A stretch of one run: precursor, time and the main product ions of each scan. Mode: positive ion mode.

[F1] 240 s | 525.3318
strong (>30%): 525.3306
medium (5-30%): 481.3410 522.3306
weak (<5%): 120.0780 121.0644 125.0956 149.0892 155.0826 159.0814 168.0975 172.1142 177.0552 180.1057 194.0968 197.1288 199.1388 202.1148 215.0928 215.1476 217.1474 232.1277 233.1363 234.1485 243.1682 298.1169 355.2206 376.0607 438.3020 451.3001 482.3475 492.2818 507.3372 508.3343 522.2760 523.2651 523.3345

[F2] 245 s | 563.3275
strong (>30%): 438.3108 439.3126 563.3334
medium (5-30%): 115.0824 116.0718 121.0614 133.0964 138.0578 147.0433 154.1258 158.0815 161.1281 172.1063 190.1203 192.0972 195.0197 198.1525 205.1042 218.1085 229.1605 239.1655 279.1375 305.1823 392.2755 436.3004 437.3239 438.1903 438.2246 439.2517 440.2990 544.3766 546.3447 560.3511 561.2590 561.3232 561.3564

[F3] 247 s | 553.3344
strong (>30%): 551.3519 553.3373
medium (5-30%): 120.0830 184.0614 203.1745 207.1619 214.0863 216.1144 218.1273 230.1189 231.1430 232.0445 243.1725 247.1943 269.1073 279.1501 292.2099 293.1821 297.1992 303.2006 305.2056 309.1638 311.1532 316.0768 317.1219 358.1742 364.1830 419.1988 424.1909 440.1989 478.2822 493.2426 525.3520 551.2019 551.2344 551.2984

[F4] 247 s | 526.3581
strong (>30%): 177.0576 523.3168 524.3422
medium (5-30%): 119.0841 121.0537 149.0589 167.0605 168.1000 171.0811 180.0991 182.1198 190.0659 194.1137 199.1473 203.1856 207.1168 208.1204 209.0734 217.1300 217.1564 233.1393 234.1440 267.1243 299.1906 311.1129 353.2243 375.1593 451.3064 451.3343 462.2725 481.3279 482.3504 507.3283 509.3091 510.2922 524.2137

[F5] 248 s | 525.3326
strong (>30%): 522.3229 525.3315
medium (5-30%): 175.1480 177.0543 523.2358 523.2628 523.3262
weak (<5%): 109.1002 110.0694 112.0766 149.1019 158.0597 162.0672 163.1154 166.0534 172.0941 173.0980 175.1137 181.1058 181.1364 195.1241 216.1508 218.1193 233.1393 234.1505 235.1601 237.1676 238.1570 254.1306 261.0994 285.1150 286.1664 290.1285 379.2537 384.2563 464.3201

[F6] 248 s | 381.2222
strong (>30%): 121.0627 139.1204 259.1801 379.2389 381.2220
medium (5-30%): 109.0693 110.0611 122.0658 134.0815 140.1277 150.0898 177.0539 179.1540 194.1486 206.1225 207.1062 219.1451 237.1572 251.1787 254.1736 260.1334 260.1778 286.1938 315.1036 325.2010 333.1200 333.2148 333.2496 348.2104 351.2347 351.2632 361.2437 365.2512 365.2800 378.1643 379.1672

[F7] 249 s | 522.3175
strong (>30%): 522.3221
medium (5-30%): 109.1016 110.0561 110.0730 121.0627 126.0629 145.0998 151.1119 152.0683 168.0966 177.0366 184.0710 194.0786 201.1012 202.0847 204.0847 205.0255 211.1372 213.1212 217.1253 226.0987 228.0659 233.0850 235.1239 239.0958 281.1653 321.1960 322.1700 331.1527 365.1548 405.1792 435.2805 473.2660 504.2838 519.2764 520.3127

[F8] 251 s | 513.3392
strong (>30%): 513.3439
medium (5-30%): 184.0709
weak (<5%): 104.1094 121.0629 125.0744 126.0224 131.0490 136.1127 161.1314 168.0759 177.1259 211.1168 211.1422 225.1116 237.1041 309.1715 311.1725 313.1975 339.2098 382.2665 414.3151 424.1974 438.3109 439.2967 457.1579 457.3022 458.3085 463.2896 469.3224 469.3564 494.3250 498.2914 510.2787 510.3119 511.2852 511.3248

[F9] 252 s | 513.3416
strong (>30%): 184.0715 513.3397
medium (5-30%): 121.0618 124.9972 126.0219 171.1136 177.1227 185.0779 189.0982 203.1326 211.1501 309.1725 311.1825 337.2195 337.2514 339.2085 355.2576 356.2713 457.3024 462.2501 480.2672 481.2711 510.3262 510.3625 511.2765 511.3102
weak (<5%): 107.0772 114.0705 173.0922 223.1367 229.1524 262.1048 267.1486 434.2133 466.3049 481.3006

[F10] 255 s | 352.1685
strong (>30%): 121.0635 232.1121
medium (5-30%): 122.0662 232.0587 233.1146 352.1657
weak (<5%): 103.0474 234.1210 321.2453 350.2216

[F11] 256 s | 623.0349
strong (>30%): 477.9890 540.0047 623.0316
medium (5-30%): 287.9474 289.9432 331.9504 333.9553 351.9610 353.9572 393.9712 395.9669 413.9750 415.9666 455.9886 457.9764 475.9903 541.0142 558.0151
weak (<5%): 204.9757 290.9265 291.9407 329.9631 478.9812 496.0043 559.0267 620.3596 621.3406

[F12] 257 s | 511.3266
strong (>30%): 184.0732 511.3244
medium (5-30%): 121.0650 124.9979 185.0779 436.2905 437.2952
weak (<5%): 114.0443 140.0697 159.1158 161.1318 168.0761 176.1200 253.1397 418.2773 437.2545 467.3408 493.3005 494.3218 508.3461 509.2640 509.3134 509.3354

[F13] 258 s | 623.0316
strong (>30%): 477.9903 540.0051 558.0161 623.0322
medium (5-30%): 267.9423 289.9430 290.9270 291.9360 331.9491 351.9568 353.9506 371.9671 393.9708 413.9778 415.9686 455.9871 457.9832 475.9942 478.9906 541.0139
weak (<5%): 245.9387 287.9432 333.9478 349.9598 352.9505 373.9641 411.9790 476.9947

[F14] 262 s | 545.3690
strong (>30%): 545.3732
medium (5-30%): 114.0589 120.0515 120.0811 137.0975 143.0799 147.0456 168.0784 169.0574 172.1123 180.1057 202.1118 204.1196 211.1430 223.1436 255.1745 257.1534 261.1000 262.1168 266.1747 274.1447 295.2093 311.1438 340.1839 349.2071 357.1768 398.2421 423.2937 430.2525 443.3317 512.3004 513.3221 514.3519 526.3295 542.3492 543.3054

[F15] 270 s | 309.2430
strong (>30%): 275.2174 307.2453
medium (5-30%): 247.2221 274.2097 276.2281 306.2399
weak (<5%): 105.0655 107.0697 109.0992 121.0887 277.2271 307.1666

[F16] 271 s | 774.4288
strong (>30%): 414.2992 415.3007
medium (5-30%): 158.0824 201.1652 215.1782 321.2590 339.2583 416.2907 432.2577 432.3079
weak (<5%): 149.1263 175.1515 238.1346 252.1508 264.1594 305.2059 306.2076 433.3011 449.2469 453.2410 456.3120 772.4413

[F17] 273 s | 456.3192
strong (>30%): 456.3188
medium (5-30%): 121.0669 167.0800 202.0797 213.1295 220.1483 223.1438 250.1410 336.2483 354.2142 363.2081 382.2240 400.2806 423.2481 423.2908 424.2791 427.2708 454.2862
weak (<5%): 138.1004 160.0980 163.0504 169.0722 170.0569 174.1076 190.1302 197.1051 240.1857 269.1026 277.1911 283.1779 308.2210 337.2058 340.2565 355.2273 417.3102 437.3089

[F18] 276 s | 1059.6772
strong (>30%): 414.2992 415.3029 432.3067
medium (5-30%): 433.3166 450.3215 451.3145
weak (<5%): 158.0814 414.1556 432.2133 448.2781 448.3222 634.3552

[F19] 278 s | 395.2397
strong (>30%): 363.2613 393.3058 395.2442
medium (5-30%): 105.0276 110.0583 131.0786 145.1052 151.0750 151.1264 172.1470 182.1255 185.0824 194.1558 205.1656 214.1132 227.1159 240.0883 251.1702 263.1675 264.1866 265.1826 268.1878 278.2162 284.1710 316.2300 320.1551 330.2006 333.1764 344.2532 349.2549 365.2747 366.2140 377.3229 378.2886 393.2273 393.2792

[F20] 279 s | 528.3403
strong (>30%): 114.0649
medium (5-30%): 105.0693 137.0980 175.1106 347.2321 365.2479 379.2592 397.2737 415.2762 528.3396
weak (<5%): 115.0668 149.0926 157.0988 189.1319 199.1468 241.1626 249.1922 259.1667 416.2755 496.3129 526.3364

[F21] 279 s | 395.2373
strong (>30%): 395.2432
medium (5-30%): 95.0821 97.0798 107.0857 110.0589 135.1157 136.0500 162.1104 165.1295 167.0815 178.1315 191.1565 195.0891 204.1715 209.1085 220.0988 259.0808 264.1483 270.1385 276.1994 277.1986 298.1827 302.2054 349.1951 363.1545 363.2557 364.2545 375.3071 376.2773 376.3073 377.1836 377.2174 393.1696 393.1993 393.2489 393.2755

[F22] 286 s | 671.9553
strong (>30%): 337.2503 430.2921 448.3041
medium (5-30%): 319.2423 338.2522 355.2599 356.2669 412.2823 413.2859 431.2955 432.3006 449.3079
weak (<5%): 225.1454

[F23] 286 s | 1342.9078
strong (>30%): 430.2932 448.3044
medium (5-30%): 431.2966 449.3075 895.6028 896.6077 897.6151
weak (<5%): 450.3089

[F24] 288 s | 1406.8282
strong (>30%): 423.3578 441.3758 599.3942
medium (5-30%): 141.0194 145.0424 159.0246 163.0538 177.0347 275.2264 321.0284 321.0755 325.1212 339.0829 424.3697 425.3776 441.2724 442.3789 443.3833 459.3768 599.3377 600.3842 617.3541 617.4050 618.4090 635.4009 636.4091 797.4294 799.4762 959.5345 960.5377 981.4987 982.5108
weak (<5%): 217.1986 227.1798 448.1055 470.3004

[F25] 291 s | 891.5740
strong (>30%): 446.2884
medium (5-30%): 353.2436 428.2792 430.2924 447.2923 448.2994
weak (<5%): 354.2515 355.2581

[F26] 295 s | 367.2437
strong (>30%): 365.2219 367.2423
medium (5-30%): 260.2004 333.2629 335.2617 348.2117
weak (<5%): 107.0909 108.0754 140.1092 143.0892 146.0979 147.1136 171.1146 177.0998 178.1221 194.1134 195.0989 204.0666 211.0911 217.1010 222.1583 226.1702 229.0679 241.1116 261.1300 265.1080 267.1514 277.1051 277.1996 305.1823 306.2085 308.2556 312.1865 333.1528 355.1380 357.2266

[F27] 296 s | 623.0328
strong (>30%): 540.0074 621.3993 623.0335
medium (5-30%): 331.9523 351.9604 393.9687 413.9793 415.9748 455.9900 475.9964 477.9880 541.0102 558.0200
weak (<5%): 125.9904 289.9441 291.9395 411.9828 457.9895 475.9395 478.9834 539.9014 559.0131

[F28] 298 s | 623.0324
strong (>30%): 477.9872 540.0076 558.0126 621.3960 623.0320
medium (5-30%): 287.9447 289.9429 331.9496 351.9657 393.9688 395.9660 413.9762 415.9730 455.9865 457.9868 475.9923 478.9881 541.0150 621.2908
weak (<5%): 204.9758 269.9394 288.9326 291.9436 292.9232 329.9657 349.9688 352.9507 353.9538 371.9614 373.9606 559.0197 620.3444

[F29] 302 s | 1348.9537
strong (>30%): 414.2983 432.3089 450.3199
medium (5-30%): 415.3015 433.3128 451.3221 899.6353 900.6392
weak (<5%): 434.3154 452.3283 901.6414

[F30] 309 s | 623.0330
strong (>30%): 477.9858 540.0053 558.0187 623.0312
medium (5-30%): 287.9453 289.9427 290.9285 331.9497 351.9603 353.9511 373.9663 393.9669 395.9594 413.9732 415.9682 455.9848 457.9812 475.9940 541.0045 621.3853
weak (<5%): 125.9915 167.9977 245.9380 247.9302 267.9254 269.9343 291.9358 292.9188 311.9404 329.9556 333.9421 349.9595 391.9731 478.9773 495.9958 621.3181

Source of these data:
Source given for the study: animalia
Acquired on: maXis
Preparation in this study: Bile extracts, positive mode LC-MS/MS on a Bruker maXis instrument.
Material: bile
Method: positive mode LC-MS/MS, maXis
Study: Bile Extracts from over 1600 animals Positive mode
